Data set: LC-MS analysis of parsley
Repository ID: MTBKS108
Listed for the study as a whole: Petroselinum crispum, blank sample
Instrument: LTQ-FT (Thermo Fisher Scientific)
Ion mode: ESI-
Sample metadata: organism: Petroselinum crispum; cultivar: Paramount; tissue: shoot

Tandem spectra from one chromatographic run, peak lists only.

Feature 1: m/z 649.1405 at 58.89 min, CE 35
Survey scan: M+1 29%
[
255.944, 3
269.235, 4
313.233, 5
341.233, 5
342.373, 5
419.308, 3
448.335, 10
451.355, 4
481.461, 4
491.415, 9
492.987, 8
512.417, 4
521.198, 5
523.435, 7
524.282, 22
525.440, 10
530.271, 5
546.359, 5
547.139, 18
564.341, 4
572.904, 19
573.554, 23
574.287, 4
575.223, 3
576.396, 6
587.322, 19
589.266, 6
591.424, 5
604.613, 4
605.265, 100
613.124, 7
615.178, 5
616.323, 95
617.410, 100
620.554, 4
631.348, 27
]

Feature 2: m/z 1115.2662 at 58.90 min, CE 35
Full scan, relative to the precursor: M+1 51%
[
517.004, 4
728.515, 4
1027.261, 100
1028.887, 8
1070.965, 36
1097.539, 3
]

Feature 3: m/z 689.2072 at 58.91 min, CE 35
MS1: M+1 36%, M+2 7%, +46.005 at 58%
[
545.395, 13
587.247, 67
629.334, 12
647.225, 100
]

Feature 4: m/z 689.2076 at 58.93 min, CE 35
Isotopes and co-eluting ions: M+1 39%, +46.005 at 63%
[
545.226, 14
587.277, 70
629.331, 12
647.262, 100
]

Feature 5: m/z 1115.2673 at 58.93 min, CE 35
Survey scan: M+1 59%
[
670.327, 3
703.983, 4
907.736, 4
985.948, 3
1027.462, 17
1028.316, 100
1030.005, 7
1071.339, 6
1072.098, 27
1097.661, 3
1098.377, 4
]

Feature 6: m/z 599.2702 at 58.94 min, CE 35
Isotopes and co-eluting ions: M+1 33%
[
234.943, 8
272.987, 14
290.297, 6
316.116, 6
318.955, 17
330.347, 11
374.983, 7
405.071, 23
420.317, 5
435.458, 26
441.500, 40
447.300, 34
461.112, 8
499.592, 9
503.072, 6
504.396, 50
511.457, 7
513.294, 56
518.306, 13
518.968, 14
527.267, 23
528.318, 10
535.200, 30
553.334, 36
555.142, 100
556.448, 36
557.382, 47
561.501, 26
562.895, 41
563.500, 95
566.999, 18
571.513, 74
579.310, 34
580.828, 9
581.487, 79
590.384, 6
]

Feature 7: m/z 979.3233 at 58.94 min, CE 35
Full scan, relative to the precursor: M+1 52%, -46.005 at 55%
[
423.655, 28
526.378, 7
527.847, 7
587.341, 21
601.349, 13
605.346, 23
612.479, 9
631.243, 9
655.973, 9
691.199, 43
754.479, 33
783.125, 11
790.149, 13
795.315, 4
798.515, 9
799.645, 17
811.208, 18
814.593, 52
850.577, 21
855.513, 17
859.522, 31
906.452, 21
907.374, 19
918.722, 6
920.676, 6
935.436, 100
936.338, 33
943.520, 14
948.499, 20
961.167, 11
962.030, 78
963.347, 20
]

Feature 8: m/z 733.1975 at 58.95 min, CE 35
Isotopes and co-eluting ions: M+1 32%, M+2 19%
[
263.095, 16
324.145, 8
355.104, 10
405.469, 12
409.373, 7
469.242, 9
514.253, 29
529.444, 17
545.068, 37
549.396, 9
554.297, 25
557.573, 9
559.333, 13
571.442, 42
575.509, 7
581.276, 10
583.428, 12
595.506, 27
611.337, 38
613.540, 14
627.029, 10
643.466, 10
647.258, 19
657.224, 15
661.400, 13
671.536, 22
679.167, 14
687.108, 10
688.370, 16
689.279, 100
697.146, 18
699.980, 14
701.363, 35
702.337, 22
715.312, 82
716.581, 16
]

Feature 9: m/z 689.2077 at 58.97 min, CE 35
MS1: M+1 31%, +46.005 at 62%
[
527.351, 4
545.337, 15
587.256, 67
629.286, 12
647.242, 100
]

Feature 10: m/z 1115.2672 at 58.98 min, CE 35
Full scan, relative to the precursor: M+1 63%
[
976.329, 4
986.477, 5
1027.183, 52
1028.198, 100
1029.403, 4
1030.196, 8
1071.433, 29
1072.230, 13
]

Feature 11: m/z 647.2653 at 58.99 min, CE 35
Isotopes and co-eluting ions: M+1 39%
[
405.355, 9
447.276, 10
451.274, 5
491.301, 10
510.302, 4
511.396, 4
523.255, 26
529.463, 13
545.305, 4
570.417, 12
571.347, 34
574.381, 5
603.437, 3
614.283, 38
615.271, 100
]

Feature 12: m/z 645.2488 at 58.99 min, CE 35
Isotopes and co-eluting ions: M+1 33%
[
569.421, 50
601.233, 3
612.844, 36
613.448, 100
]

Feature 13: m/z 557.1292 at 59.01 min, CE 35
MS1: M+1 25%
[
513.168, 100
]

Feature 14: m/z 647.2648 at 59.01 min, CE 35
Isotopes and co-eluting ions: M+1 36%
[
405.348, 9
447.369, 9
451.350, 5
491.353, 9
510.390, 3
523.240, 23
529.419, 11
570.319, 13
571.298, 35
574.289, 4
603.289, 3
614.343, 32
615.291, 100
]

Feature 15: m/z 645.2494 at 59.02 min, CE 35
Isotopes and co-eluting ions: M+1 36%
[
568.665, 5
569.469, 36
613.245, 100
]

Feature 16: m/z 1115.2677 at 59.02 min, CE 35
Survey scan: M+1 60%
[
703.143, 4
1027.212, 32
1028.329, 100
1029.905, 10
1071.156, 14
1072.247, 49
1083.685, 5
1093.457, 6
1097.758, 4
]

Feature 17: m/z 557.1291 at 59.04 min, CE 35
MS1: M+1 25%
[
513.185, 100
]

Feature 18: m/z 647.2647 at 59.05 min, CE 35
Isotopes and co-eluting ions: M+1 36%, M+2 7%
[
405.188, 11
447.291, 10
451.300, 5
491.248, 9
511.331, 4
522.531, 4
523.287, 26
529.430, 12
570.421, 13
571.379, 35
574.326, 6
614.320, 34
615.281, 100
]

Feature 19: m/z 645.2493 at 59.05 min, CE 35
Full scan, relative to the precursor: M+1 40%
[
568.819, 8
569.479, 37
612.501, 13
613.331, 100
]

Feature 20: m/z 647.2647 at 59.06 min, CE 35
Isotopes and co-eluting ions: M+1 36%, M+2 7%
[
405.288, 10
406.289, 4
447.265, 12
448.331, 6
451.314, 5
491.256, 11
492.336, 7
510.248, 4
511.341, 4
523.234, 24
524.334, 14
529.362, 10
530.381, 8
571.411, 32
572.387, 18
574.439, 7
615.297, 100
616.325, 59
]

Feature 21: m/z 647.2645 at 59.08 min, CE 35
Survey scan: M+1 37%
[
405.257, 9
406.346, 5
447.225, 9
448.324, 6
451.363, 5
491.273, 10
492.372, 7
510.337, 4
511.359, 5
523.286, 27
524.303, 16
529.350, 15
530.426, 9
571.328, 32
572.348, 21
574.342, 6
575.417, 3
615.306, 100
616.324, 67
]

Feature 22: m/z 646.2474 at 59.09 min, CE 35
[
404.257, 4
446.271, 3
490.221, 3
522.298, 7
528.508, 4
569.332, 29
570.454, 36
613.297, 95
614.268, 100
]

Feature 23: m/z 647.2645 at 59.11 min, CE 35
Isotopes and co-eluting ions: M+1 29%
[
405.205, 10
406.371, 5
447.280, 10
448.288, 5
451.301, 5
452.347, 3
491.260, 9
492.363, 6
510.237, 3
511.236, 6
523.265, 27
524.304, 15
529.277, 15
530.352, 8
571.396, 32
572.371, 24
574.363, 8
575.367, 4
615.296, 100
616.305, 58
]

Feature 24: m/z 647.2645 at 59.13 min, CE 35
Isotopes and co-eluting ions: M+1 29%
[
406.350, 8
407.338, 3
447.258, 3
448.356, 6
449.385, 6
452.306, 3
492.244, 6
493.293, 8
511.073, 5
512.270, 4
513.346, 4
523.382, 6
524.316, 16
525.308, 18
529.374, 4
530.358, 10
531.390, 10
571.301, 4
572.321, 24
573.336, 29
575.385, 4
605.317, 9
616.284, 76
617.350, 100
]

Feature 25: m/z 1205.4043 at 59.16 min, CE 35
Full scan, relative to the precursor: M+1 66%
[
557.457, 13
638.229, 43
659.450, 68
669.316, 23
845.254, 14
912.973, 10
956.814, 25
1070.523, 48
1075.201, 63
1086.833, 30
1147.451, 41
1151.417, 46
1156.454, 37
1157.656, 100
1161.730, 34
1168.488, 14
1186.187, 63
1186.932, 90
]

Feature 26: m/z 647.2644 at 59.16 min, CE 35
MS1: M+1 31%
[
405.221, 4
406.301, 9
407.385, 3
448.323, 9
449.284, 6
452.326, 5
492.322, 8
493.252, 6
511.278, 4
512.338, 6
523.414, 6
524.335, 21
525.345, 20
529.485, 6
530.418, 14
531.368, 8
571.341, 4
572.331, 26
573.361, 28
575.423, 7
576.341, 5
605.278, 4
616.273, 100
617.401, 93
]

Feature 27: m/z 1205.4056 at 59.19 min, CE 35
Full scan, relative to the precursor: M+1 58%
[
543.538, 8
563.179, 8
647.448, 3
735.114, 18
791.122, 10
820.503, 14
878.470, 5
958.381, 35
1047.377, 11
1063.466, 17
1116.749, 19
1129.782, 15
1142.832, 16
1145.460, 28
1161.745, 8
1186.587, 100
]

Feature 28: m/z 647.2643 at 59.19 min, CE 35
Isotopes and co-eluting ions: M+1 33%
[
405.216, 6
406.304, 7
407.368, 4
447.259, 3
448.265, 10
449.388, 5
452.412, 3
480.256, 3
492.317, 7
493.255, 7
512.303, 6
523.398, 7
524.351, 21
525.266, 17
529.613, 4
530.399, 12
531.431, 11
571.469, 5
572.435, 27
573.359, 27
575.383, 5
576.388, 4
605.476, 5
616.271, 90
617.407, 100
]

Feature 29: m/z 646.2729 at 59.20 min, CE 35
[
404.280, 5
446.344, 5
490.249, 6
522.297, 13
523.282, 4
528.355, 8
560.169, 3
569.335, 27
570.326, 37
573.370, 3
613.329, 100
614.289, 99
]

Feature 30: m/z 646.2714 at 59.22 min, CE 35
[
404.342, 5
446.295, 4
490.246, 5
522.272, 10
523.290, 4
528.335, 7
560.164, 3
569.355, 29
570.425, 31
573.301, 3
613.296, 97
614.365, 100
]

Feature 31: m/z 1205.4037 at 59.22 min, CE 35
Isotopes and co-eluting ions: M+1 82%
[
646.659, 8
691.289, 9
914.582, 19
935.395, 5
1028.920, 11
1043.356, 10
1117.074, 15
1132.440, 14
1140.534, 40
1160.743, 11
1161.478, 11
1166.118, 21
1168.478, 24
1170.581, 4
1172.677, 8
1181.749, 38
1186.688, 100
]

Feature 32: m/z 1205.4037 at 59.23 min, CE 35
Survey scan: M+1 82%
[
635.088, 10
645.485, 21
647.324, 59
649.396, 14
699.615, 12
753.251, 6
806.161, 29
1028.133, 13
1042.386, 6
1043.241, 29
1053.601, 5
1067.399, 34
1071.196, 11
1118.167, 22
1161.633, 100
1162.315, 13
1173.762, 13
1186.977, 39
1187.917, 64
1188.710, 21
]

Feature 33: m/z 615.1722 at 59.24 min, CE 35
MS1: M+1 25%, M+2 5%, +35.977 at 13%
[
307.148, 12
325.112, 7
349.185, 7
405.268, 4
425.089, 7
427.238, 16
449.356, 3
451.222, 14
464.421, 3
469.132, 64
471.166, 100
492.292, 51
509.367, 7
513.150, 20
529.196, 5
542.452, 6
543.410, 3
553.315, 14
569.470, 9
571.150, 26
587.380, 27
596.573, 7
597.428, 24
]

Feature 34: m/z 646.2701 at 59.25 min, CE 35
[
404.304, 5
446.275, 6
450.205, 4
490.296, 6
491.306, 4
522.307, 13
523.273, 5
528.446, 9
560.161, 5
569.334, 22
570.383, 36
573.344, 5
602.309, 3
613.294, 83
614.321, 100
]

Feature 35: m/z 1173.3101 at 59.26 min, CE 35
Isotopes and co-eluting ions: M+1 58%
[
965.397, 4
984.963, 3
1129.408, 100
1154.781, 4
]

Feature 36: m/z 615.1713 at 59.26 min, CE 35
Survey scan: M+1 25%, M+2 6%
[
307.059, 16
325.103, 6
349.133, 4
389.312, 4
425.190, 8
427.263, 28
451.176, 21
461.428, 4
469.257, 69
471.145, 100
491.147, 6
492.373, 29
509.335, 14
513.199, 20
529.108, 5
553.234, 13
569.529, 4
570.362, 4
571.430, 16
584.369, 4
587.357, 15
597.436, 18
]

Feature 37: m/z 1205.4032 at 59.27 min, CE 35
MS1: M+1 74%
[
737.177, 61
861.292, 24
876.060, 49
956.039, 13
965.407, 26
968.591, 23
979.474, 11
1144.312, 24
1156.669, 4
1161.673, 100
1186.768, 63
1188.632, 10
]

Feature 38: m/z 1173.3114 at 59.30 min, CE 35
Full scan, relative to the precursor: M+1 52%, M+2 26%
[
1087.221, 5
1129.243, 100
]

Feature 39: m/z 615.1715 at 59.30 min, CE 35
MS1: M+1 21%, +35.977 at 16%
[
307.268, 13
325.268, 7
349.064, 3
389.283, 4
425.225, 11
427.175, 24
449.421, 3
451.216, 17
467.408, 5
468.508, 12
469.276, 53
471.160, 100
492.320, 35
509.280, 8
513.199, 14
529.229, 6
542.561, 5
553.348, 11
564.451, 5
569.340, 6
571.294, 16
587.454, 11
597.500, 13
]

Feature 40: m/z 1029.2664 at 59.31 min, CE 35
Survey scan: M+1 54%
[
985.344, 100
]
